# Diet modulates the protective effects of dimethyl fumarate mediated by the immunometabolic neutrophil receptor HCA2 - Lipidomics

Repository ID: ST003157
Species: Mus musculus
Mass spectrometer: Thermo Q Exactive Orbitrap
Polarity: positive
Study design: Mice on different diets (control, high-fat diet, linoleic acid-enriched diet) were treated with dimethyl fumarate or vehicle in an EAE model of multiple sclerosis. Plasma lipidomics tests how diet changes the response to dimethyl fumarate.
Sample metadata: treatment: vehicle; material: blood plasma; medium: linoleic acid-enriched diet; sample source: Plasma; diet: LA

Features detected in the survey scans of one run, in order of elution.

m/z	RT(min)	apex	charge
2374.727	10.26	5.5e6	1
1603.656	10.26	4.6e6	1
1579.653	10.26	4.1e6	1
1198.357	10.26	3.8e6	-
822.541	10.26	3.7e6	-
1592.658	10.26	3.6e6	2
1199.865	10.26	3.4e6	-
2387.233	10.26	3.2e6	-
1987.448	10.26	3.2e6	1
1596.654	10.26	2.8e6	1
1211.867	10.26	2.6e6	2
2378.744	10.26	2.6e6	1
1994.946	10.26	2.5e6	2
1187.359	10.26	1.6e6	-
1606.182	10.33	9.8e6	1
750.544	10.33	8.9e6	-
1604.189	10.33	7.4e6	1
2021.451	10.33	5.5e6	1
1629.662	10.33	5.1e6	2
2021.957	10.33	5.0e6	-
1534.121	10.33	4.7e6	1
2007.944	10.33	4.4e6	1
2008.447	10.33	3.9e6	2
1615.656	10.33	3.8e6	1
2404.748	10.33	3.3e6	-
2034.961	10.33	3.2e6	-
1224.366	10.33	3.0e6	1
1659.141	10.33	2.8e6	-
1984.950	10.33	2.7e6	-
2399.729	10.33	2.7e6	1
1997.955	10.33	2.4e6	-
1561.131	10.33	2.3e6	-
2027.451	10.33	1.9e6	-
1625.148	10.33	1.6e6	-
1640.160	10.40	1.1e7	1
1629.192	10.40	6.6e6	1
810.522	10.40	5.6e6	1
1998.464	10.40	2.9e6	-
1636.152	10.40	1.6e6	-
757.623	10.46	1.1e7	-
906.605	10.46	7.1e6	-
1567.146	10.46	6.4e6	-
1528.167	10.46	4.0e6	1
821.622	10.46	3.1e6	-
2351.732	10.46	2.9e6	-
1960.952	10.46	2.2e6	-
1972.950	10.46	2.1e6	-
627.535	10.52	1.2e7	-
1530.183	10.52	6.2e6	-
1960.448	10.52	5.5e6	-
1649.154	10.52	5.4e6	1
1504.165	10.52	3.6e6	-
1921.932	10.52	3.3e6	-
1675.164	10.52	3.1e6	-
760.473	10.58	9.7e6	-
1531.654	10.58	9.0e6	2
2301.721	10.58	8.5e6	1
1586.134	10.58	7.4e6	1
1521.369	10.58	7.4e6	-
760.452	10.58	5.4e6	-
1151.363	10.58	4.1e6	2
380.286	10.58	3.3e6	-
771.573	10.58	2.6e6	-
1900.451	10.65	1.3e7	2
1911.441	10.65	1.0e7	2
2304.232	10.65	8.9e6	2
2302.226	10.65	7.9e6	2
1923.437	10.65	7.8e6	-
1519.960	10.65	7.3e6	1
2291.228	10.65	6.5e6	2
2295.250	10.65	4.2e6	-
380.035	10.65	3.6e6	-
2684.020	10.65	3.5e6	-
1152.870	10.65	2.6e6	-
2313.729	10.65	2.4e6	-
2316.232	10.71	1.3e7	-
2315.730	10.71	1.0e7	1
1544.661	10.71	9.4e6	1
1924.950	10.71	9.1e6	1
1558.176	10.71	7.4e6	1
1914.967	10.71	5.9e6	-
1925.452	10.71	5.5e6	2
2697.028	10.71	4.1e6	1
2684.526	10.71	4.0e6	-
2696.527	10.71	3.8e6	-
2686.032	10.71	3.5e6	-
825.620	10.71	2.1e6	-
786.541	10.76	1.0e7	-
2353.750	10.76	9.7e6	1
2341.240	10.76	8.3e6	-
2340.739	10.76	6.7e6	1
1948.447	10.76	6.5e6	-
1950.463	10.76	6.0e6	-
1938.462	10.76	5.9e6	-
1949.958	10.76	5.8e6	-
787.679	10.76	5.7e6	-
1556.657	10.76	4.8e6	-
1569.666	10.76	3.7e6	-
1961.453	10.76	3.0e6	-
1555.150	10.76	2.9e6	-
706.574	10.76	2.7e6	-
742.541	10.76	2.5e6	-
1562.139	10.76	1.8e6	-
783.638	10.83	8.4e6	1
2378.754	10.83	7.7e6	1
786.662	10.83	7.2e6	-
2378.254	10.83	6.1e6	-
1963.465	10.83	3.8e6	-
1985.956	10.83	3.7e6	2
1974.972	10.83	3.7e6	-
1975.476	10.83	3.1e6	-
768.552	10.83	1.7e6	-
757.624	10.88	9.7e6	1
2405.269	10.88	8.2e6	1
2418.272	10.88	7.9e6	1
2415.767	10.88	7.4e6	1
792.557	10.88	7.2e6	1
2404.766	10.88	7.2e6	1
1999.974	10.88	6.9e6	-
1607.184	10.88	6.5e6	1
603.535	10.88	6.4e6	1
2000.477	10.88	6.3e6	1
2001.986	10.88	5.9e6	1
1612.149	10.88	4.6e6	-
2408.280	10.88	2.6e6	-
732.588	10.88	2.4e6	-
1579.151	10.88	2.0e6	-
2425.257	10.88	1.7e6	-
2427.766	10.94	1.1e7	1
2440.770	10.94	9.0e6	2
2416.264	10.94	8.6e6	-
2428.266	10.94	7.9e6	2
2440.269	10.94	6.5e6	1
1619.685	10.94	6.1e6	-
2011.468	10.94	6.0e6	2
2451.762	10.94	5.2e6	1
2432.785	10.94	4.6e6	1
2035.469	10.94	4.3e6	2
1214.891	10.94	2.7e6	-
822.087	10.94	2.5e6	-
2015.986	10.94	2.2e6	-
2047.973	10.99	1.2e7	-
1631.180	10.99	1.0e7	2
1632.687	10.99	7.3e6	-
1642.676	10.99	7.0e6	-
2022.462	10.99	5.2e6	2
1227.394	10.99	4.0e6	-
1633.190	10.99	3.9e6	-
862.629	10.99	2.8e6	-
1610.196	10.99	1.7e6	-
1636.162	11.05	1.6e6	-
1549.192	11.10	8.4e6	-
1697.155	11.10	5.2e6	-
2395.280	11.10	3.2e6	-
1990.983	11.10	2.8e6	-
786.720	11.17	1.1e7	-
1583.185	11.17	6.7e6	2
2460.766	11.17	5.6e6	1
1504.123	11.17	5.5e6	1
1572.025	11.17	5.3e6	1
718.535	11.17	4.3e6	1
577.517	11.17	3.0e6	-
2017.977	11.17	2.6e6	-
2409.777	11.17	2.6e6	-
2422.282	11.17	2.4e6	-
2029.459	11.17	1.6e6	-
1964.991	11.23	1.1e7	2
1571.981	11.23	8.9e6	1
1572.409	11.23	7.2e6	1
2764.088	11.23	6.0e6	-
2762.582	11.23	5.2e6	-
2764.576	11.23	5.1e6	-
393.043	11.23	3.9e6	2
798.088	11.23	3.9e6	-
393.294	11.23	3.9e6	-
2377.767	11.23	3.2e6	-
1979.984	11.23	2.6e6	-
1984.464	11.23	1.8e6	1
269.847	11.23	1.5e6	-
269.841	11.23	8.1e5	-
1190.393	11.29	6.7e6	2
1975.980	11.29	5.7e6	2
2774.574	11.29	5.0e6	1
1530.138	11.29	4.3e6	-
786.826	11.29	3.8e6	-
2773.074	11.29	3.0e6	1
2367.767	11.29	1.8e6	-
2393.277	11.34	6.3e6	1
2393.772	11.34	5.8e6	-
1986.962	11.34	5.7e6	2
1586.189	11.34	3.7e6	-
744.555	11.34	3.6e6	1
2368.264	11.34	2.2e6	2
1594.676	11.39	1.2e7	1
1560.196	11.39	6.1e6	1
2372.768	11.39	5.6e6	-
1599.656	11.39	5.6e6	-
1585.653	11.39	4.4e6	-
2001.974	11.39	2.2e6	-
663.453	11.39	8.3e5	-
1201.381	11.45	8.1e6	2
882.605	11.45	6.9e6	1
1576.127	11.45	6.6e6	1
1651.168	11.45	4.6e6	1
1990.451	11.45	4.2e6	-
790.532	11.45	3.0e6	-
1608.187	11.45	2.5e6	-
1606.683	11.45	2.0e6	2
1674.164	11.45	1.9e6	-
806.568	11.45	1.8e6	-
1628.669	11.45	1.7e6	2
637.553	11.45	1.6e6	-
1608.693	11.45	1.4e6	-
1213.883	11.45	1.4e6	2
1654.182	11.45	1.3e6	-
1581.674	11.45	1.2e6	-
824.558	11.50	4.0e6	1
1662.162	11.50	3.8e6	1
1568.163	11.50	3.3e6	1
1468.890	11.50	3.0e6	-
820.582	11.50	2.9e6	1
865.583	11.50	2.4e6	1
809.086	11.50	2.3e6	-
735.569	11.50	1.4e6	-
1592.167	11.50	1.0e6	-
782.571	11.56	7.9e6	1
831.636	11.56	5.1e6	-
833.584	11.56	3.5e6	-
771.641	11.56	2.5e6	-
1235.374	11.56	1.5e6	2
1215.894	11.56	1.1e6	-
753.611	11.56	9.9e5	-
718.575	11.62	1.3e7	1
748.586	11.62	1.0e7	1
818.603	11.62	8.2e6	1
745.623	11.62	4.9e6	1
870.660	11.62	2.5e6	-
1605.202	11.62	1.8e6	1
1644.190	11.67	1.1e7	1
1620.191	11.67	7.3e6	1
1530.147	11.67	5.5e6	-
926.587	11.67	4.1e6	1
1227.395	11.67	3.2e6	-
884.615	11.67	2.2e6	-
1694.208	11.73	6.7e6	-
796.584	11.73	6.4e6	1
1608.208	11.73	4.8e6	1
846.636	11.73	4.8e6	1
752.560	11.73	4.6e6	1
1632.219	11.73	4.2e6	-
766.537	11.73	3.0e6	-
1607.214	11.73	2.7e6	-
1697.219	11.73	2.6e6	-
1657.703	11.73	2.6e6	2
1603.146	11.73	2.6e6	-
2041.987	11.73	2.3e6	-
1682.707	11.73	2.1e6	-
1683.206	11.73	2.1e6	-
2439.792	11.73	2.0e6	-
1239.397	11.73	1.9e6	2
1656.225	11.73	1.9e6	-
2075.494	11.73	1.8e6	2
1624.685	11.73	1.6e6	1
2044.501	11.73	1.6e6	-
1442.873	11.73	1.5e6	-
2062.990	11.73	1.3e6	2
1631.216	11.73	1.2e6	-
2067.994	11.73	1.2e6	-
2026.498	11.73	1.1e6	-
1679.692	11.73	1.0e6	-
1610.214	11.79	1.1e7	1
836.550	11.79	6.7e6	1
2483.818	11.79	5.6e6	1
1636.226	11.79	4.6e6	-
1670.710	11.79	4.4e6	1
2457.802	11.79	3.3e6	1
2055.010	11.79	3.1e6	-
2046.003	11.79	2.6e6	-
1264.404	11.79	2.5e6	2
2445.801	11.79	2.2e6	1
2033.503	11.79	2.0e6	1
2031.993	11.79	1.8e6	1
2088.001	11.79	1.8e6	1
2472.299	11.79	1.8e6	-
2046.507	11.79	1.7e6	-
2050.993	11.79	1.7e6	2
2029.989	11.79	1.6e6	2
2432.777	11.79	1.5e6	-
1651.701	11.79	1.4e6	1
2097.999	11.79	1.3e6	1
2038.993	11.79	1.2e6	2
1655.206	11.79	1.1e6	-
2007.485	11.79	1.1e6	-
1687.190	11.79	1.1e6	1
775.528	11.79	9.3e5	-
812.555	11.86	9.6e6	1
1252.403	11.86	5.8e6	2
1646.709	11.86	5.2e6	1
1639.699	11.86	2.0e6	2
1633.700	11.86	1.9e6	2
1668.191	11.86	1.6e6	1
1663.180	11.86	1.4e6	-
2020.003	11.86	1.4e6	2
1641.702	11.86	1.3e6	2
2026.993	11.86	1.1e6	-
1616.174	11.86	1.1e6	-
2443.775	11.86	1.1e6	-
1621.699	11.86	1.0e6	-
790.611	11.92	8.3e6	1
1240.402	11.92	4.8e6	2
1589.167	11.92	4.5e6	1
797.656	11.92	3.1e6	-
1692.704	11.92	2.0e6	-
1641.201	11.92	1.8e6	1
1630.211	11.92	1.8e6	-
1221.397	11.92	1.7e6	1
824.109	11.92	1.7e6	-
1234.405	11.92	1.6e6	-
1680.700	11.92	1.6e6	2
1738.195	11.92	1.3e6	1
842.602	11.92	1.1e6	-
1679.191	11.92	1.0e6	1
1532.200	11.98	5.9e6	1
1227.896	11.98	2.5e6	2
1602.219	11.98	1.5e6	-
1604.200	11.98	1.4e6	-
613.556	11.98	1.3e6	-
1668.692	11.98	1.1e6	2
1219.398	11.98	1.0e6	-
1600.696	11.98	1.0e6	1
1261.891	11.98	9.7e5	-
753.613	11.98	6.6e5	-
1558.216	12.03	9.7e6	1
742.573	12.03	8.0e6	1
1580.197	12.03	6.4e6	1
1554.183	12.03	2.7e6	1
1714.194	12.03	2.7e6	1
835.099	12.03	2.2e6	-
1207.398	12.03	1.8e6	2
1274.395	12.03	1.5e6	2
1613.705	12.03	1.5e6	2
605.551	12.03	1.3e6	-
1308.892	12.03	1.3e6	1
1194.391	12.03	1.0e6	2
1568.189	12.03	9.0e5	-
1283.393	12.03	7.6e5	-
1269.393	12.03	7.0e5	-
1246.405	12.03	5.5e5	-
1637.233	12.08	3.0e6	1
771.640	12.08	1.4e6	-
746.677	12.08	1.4e6	1
821.588	12.08	5.1e5	-
846.598	12.14	8.1e6	1
970.574	12.14	2.1e6	1
877.573	12.14	1.3e6	-
916.601	12.14	1.3e6	-
1106.551	12.14	5.3e5	-
824.553	12.14	5.3e5	-
1375.075	12.18	2.8e6	1
919.575	12.18	1.9e6	1
861.684	12.18	1.4e6	-
833.585	12.18	1.4e6	-
780.552	12.18	1.3e6	1
1309.064	12.18	1.1e6	1
523.472	12.18	1.1e6	-
892.558	12.18	1.1e6	1
1038.561	12.18	9.4e5	-
804.591	12.18	6.8e5	-
1349.062	12.18	5.6e5	1
883.668	12.18	4.5e5	-
558.510	12.18	4.4e5	-
794.571	12.23	7.0e6	1
563.465	12.23	6.2e6	1
1401.092	12.23	3.6e6	1
653.551	12.23	1.2e6	-
807.573	12.23	8.4e5	-
1103.941	12.23	7.6e5	-
664.458	12.23	3.4e5	-
631.567	12.28	9.2e6	1
549.488	12.28	5.8e6	1
770.570	12.28	4.7e6	1
702.545	12.28	3.4e6	1
908.623	12.28	3.4e6	1
584.526	12.28	2.3e6	1
639.497	12.28	2.3e6	-
629.551	12.28	2.3e6	1
913.577	12.28	2.0e6	1
1335.081	12.28	1.5e6	-
732.553	12.28	8.8e5	-
634.541	12.28	5.6e5	-
804.553	12.28	5.0e5	-
849.613	12.28	4.7e5	-
856.582	12.28	3.9e5	-
778.576	12.34	1.1e7	1
958.690	12.34	6.0e6	1
665.513	12.34	5.9e6	1
844.619	12.34	3.5e6	1
637.556	12.34	2.5e6	1
660.557	12.34	1.7e6	1
792.589	12.34	4.8e5	-
